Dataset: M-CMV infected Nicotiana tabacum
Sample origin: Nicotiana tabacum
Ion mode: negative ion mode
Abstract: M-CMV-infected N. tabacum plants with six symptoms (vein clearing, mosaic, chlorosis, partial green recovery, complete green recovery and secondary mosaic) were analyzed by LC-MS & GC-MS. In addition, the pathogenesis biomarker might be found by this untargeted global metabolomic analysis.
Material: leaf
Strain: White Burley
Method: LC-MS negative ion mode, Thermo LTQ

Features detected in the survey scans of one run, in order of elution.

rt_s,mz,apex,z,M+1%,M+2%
350,168.1,2.8e3,-,-,-
350,957.8,2.3e3,-,-,-
350,546.7,2.2e3,-,-,-
350,913.6,2.0e3,-,-,-
350,993.8,1.5e3,-,-,-
350,554.5,1.5e3,-,-,-
350,355.4,9.2e3,-,-,-
350,888.5,5.0e3,-,-,-
350,374.5,4.7e3,-,-,-
350,674.5,2.8e3,-,-,-
350,594.7,2.2e3,-,-,-
350,335.5,2.0e3,-,-,-
350,734.8,1.8e3,-,-,-
350,249.4,1.7e3,-,-,-
351,829.6,8.5e3,-,-,-
351,703.1,7.7e3,1,52,-
351,828.6,5.7e3,-,-,-
351,397.7,4.6e3,-,-,-
351,803.6,4.5e3,1,75,-
351,353.6,4.1e3,-,-,-
351,451.5,4.0e3,-,-,-
351,702.5,4.0e3,-,-,-
351,763.6,4.0e3,-,-,-
351,520.8,3.7e3,-,-,-
351,802.7,3.6e3,-,-,-
351,573.6,3.3e3,-,-,-
351,389.1,2.9e3,-,-,-
351,377.2,2.4e3,-,-,-
351,415.1,2.2e3,-,-,-
351,226.3,1.7e3,-,-,-
351,265.3,1.7e3,-,-,-
351,671.4,8.9e3,-,-,-
351,689.4,8.6e3,1,51,-
351,432.4,8.3e3,-,-,-
351,767.5,4.4e3,-,-,-
351,464.7,3.8e3,-,-,-
351,805.5,3.7e3,-,-,-
351,763.8,3.5e3,-,-,-
351,676.6,3.1e3,-,-,-
351,786.2,2.9e3,-,-,-
351,354.5,2.8e3,-,-,-
351,724.8,2.6e3,-,-,-
351,368.9,2.2e3,-,-,-
351,498.3,1.8e3,-,-,-
351,511.3,1.8e3,-,-,-
351,375.2,8.4e3,-,-,-
351,485.3,7.0e3,-,-,-
351,917.1,6.3e3,1,65,-
351,349.5,5.6e3,-,-,-
351,393.3,5.3e3,-,-,-
351,353.3,3.7e3,-,-,-
351,784.7,3.1e3,-,-,-
351,587.6,2.0e3,-,-,-
351,182.1,2.0e3,-,-,-
351,593.6,1.9e3,-,-,-
351,609.6,1.8e3,-,-,-
352,787.0,4.9e3,-,-,-
352,859.6,4.1e3,-,-,-
352,726.9,3.2e3,-,-,-
352,708.3,2.8e3,-,-,-
352,426.6,2.4e3,-,-,-
352,762.8,6.8e3,-,-,-
352,664.9,6.0e3,-,-,-
352,479.6,4.2e3,-,-,-
352,512.8,4.0e3,-,-,-
352,650.9,4.0e3,-,-,-
352,683.5,3.7e3,1,68,-
352,889.2,3.3e3,-,-,-
352,806.5,3.2e3,-,-,-
352,942.1,3.0e3,-,-,-
352,507.2,2.7e3,-,-,-
352,940.7,2.7e3,-,-,-
352,613.5,2.6e3,-,-,-
352,739.5,2.6e3,-,-,-
352,706.0,2.5e3,-,-,-
352,932.8,2.2e3,-,-,-
352,547.7,1.9e3,-,-,-
353,644.8,1.0e4,-,-,-
353,638.9,9.1e3,-,-,-
353,373.5,8.4e3,-,-,-
353,808.8,6.2e3,-,-,-
353,690.7,4.8e3,-,-,-
353,679.6,4.2e3,-,-,-
353,706.9,4.1e3,-,-,-
353,811.1,3.8e3,-,-,-
353,471.4,3.5e3,-,-,-
353,322.6,3.2e3,-,-,-
353,457.3,2.4e3,-,-,-
353,814.5,2.2e3,-,-,-
353,694.7,1.9e3,-,-,-
353,509.6,1.8e3,-,-,-
353,787.3,6.5e3,-,-,-
353,632.7,6.4e3,1,50,-
353,680.8,5.3e3,-,-,-
353,371.2,4.1e3,-,-,-
353,656.8,4.0e3,1,57,-
353,434.6,3.8e3,-,-,-
353,685.7,3.8e3,-,-,-
353,827.8,3.6e3,-,-,-
353,781.6,3.4e3,-,-,-
353,779.5,3.2e3,-,-,-
353,811.7,2.7e3,-,-,-
353,455.6,2.3e3,-,-,-
353,625.2,2.1e3,-,-,-
353,351.4,1.8e3,-,-,-
354,809.7,6.1e3,-,-,-
354,941.8,5.2e3,-,-,-
354,199.2,4.7e3,-,-,-
354,270.5,4.5e3,-,-,-
354,596.5,4.3e3,-,-,-
354,505.4,4.0e3,-,-,-
354,860.1,3.1e3,-,-,-
354,881.7,2.4e3,-,-,-
354,486.5,2.3e3,-,-,-
354,336.6,1.7e3,-,-,-
354,929.5,1.5e3,-,-,-
354,470.6,1.2e3,-,-,-
354,939.6,5.2e3,-,-,-
354,465.4,4.8e3,1,36,-
354,383.5,3.8e3,-,-,-
354,690.0,2.4e3,-,-,-
354,764.7,2.2e3,-,-,-
354,132.1,1.8e3,-,-,-
354,126.1,1.7e3,-,-,-
354,220.2,1.2e3,-,-,-
354,370.6,7.2e3,-,-,-
354,720.8,6.6e3,-,-,-
354,723.6,5.0e3,-,-,-
354,767.1,4.9e3,-,-,-
354,666.7,3.9e3,-,-,-
354,943.2,3.2e3,-,-,-
354,696.4,3.1e3,-,-,-
354,591.5,2.6e3,-,-,-
354,691.6,2.4e3,-,-,-
354,523.6,2.2e3,-,-,-
354,837.1,2.1e3,-,-,-
354,783.6,2.0e3,-,-,-
354,653.6,2.0e3,-,-,-
354,508.5,2.0e3,-,-,-
354,154.2,1.5e3,-,-,-
355,707.6,8.9e3,1,41,-
355,861.6,8.5e3,1,66,-
355,849.7,5.9e3,1,53,-
355,334.6,4.9e3,-,-,-
355,845.6,4.7e3,-,-,-
355,706.6,4.7e3,-,-,-
355,619.9,4.6e3,-,-,-
355,618.7,4.4e3,-,-,-
355,415.4,4.2e3,-,-,-
355,821.7,3.6e3,-,-,-
355,155.1,3.1e3,-,-,-
355,439.6,2.6e3,-,-,-
355,749.4,2.5e3,-,-,-
355,730.6,2.3e3,-,-,-
355,678.7,2.3e3,-,-,-
355,607.7,2.1e3,-,-,-
355,188.2,2.0e3,-,-,-
355,651.7,1.9e3,-,-,-
355,86.1,1.7e3,-,-,-
355,303.5,1.5e3,-,-,-
355,503.5,1.2e3,-,-,-
355,855.6,5.2e3,1,86,-
355,540.6,4.1e3,-,-,-
355,972.5,3.5e3,1,71,-
355,413.4,3.2e3,-,-,-
355,664.0,3.0e3,-,-,-
355,672.8,2.8e3,-,-,-
355,189.1,2.1e3,-,-,-
355,340.5,1.7e3,-,-,-
355,469.5,1.7e3,-,-,-
355,387.3,1.7e3,-,-,-
355,424.6,1.4e3,-,-,-
356,667.6,9.8e3,-,-,-
356,685.7,3.6e3,-,-,-
356,705.6,3.5e3,-,-,-
356,321.2,2.8e3,-,-,-
356,890.4,2.5e3,-,-,-
356,944.2,2.2e3,-,-,-
356,535.0,2.2e3,-,-,-
356,733.7,2.1e3,-,-,-
356,844.8,2.0e3,-,-,-
356,808.6,5.0e3,-,-,-
356,685.4,5.0e3,1,70,-
356,782.7,3.2e3,-,-,-
356,228.4,3.0e3,-,-,-
356,494.6,2.9e3,-,-,-
356,474.7,2.8e3,-,-,-
356,866.7,2.2e3,-,-,-
356,494.0,2.1e3,-,-,-
356,438.7,1.9e3,-,-,-
356,913.3,1.7e3,-,-,-
356,798.7,1.5e3,-,-,-
356,914.6,1.3e3,-,-,-
356,551.7,1.3e3,-,-,-
356,193.1,1.2e3,-,-,-
357,777.5,5.5e3,-,-,-
357,410.7,2.3e3,-,-,-
357,381.2,2.0e3,-,-,-
357,734.7,1.8e3,-,-,-
357,250.3,1.3e3,-,-,-
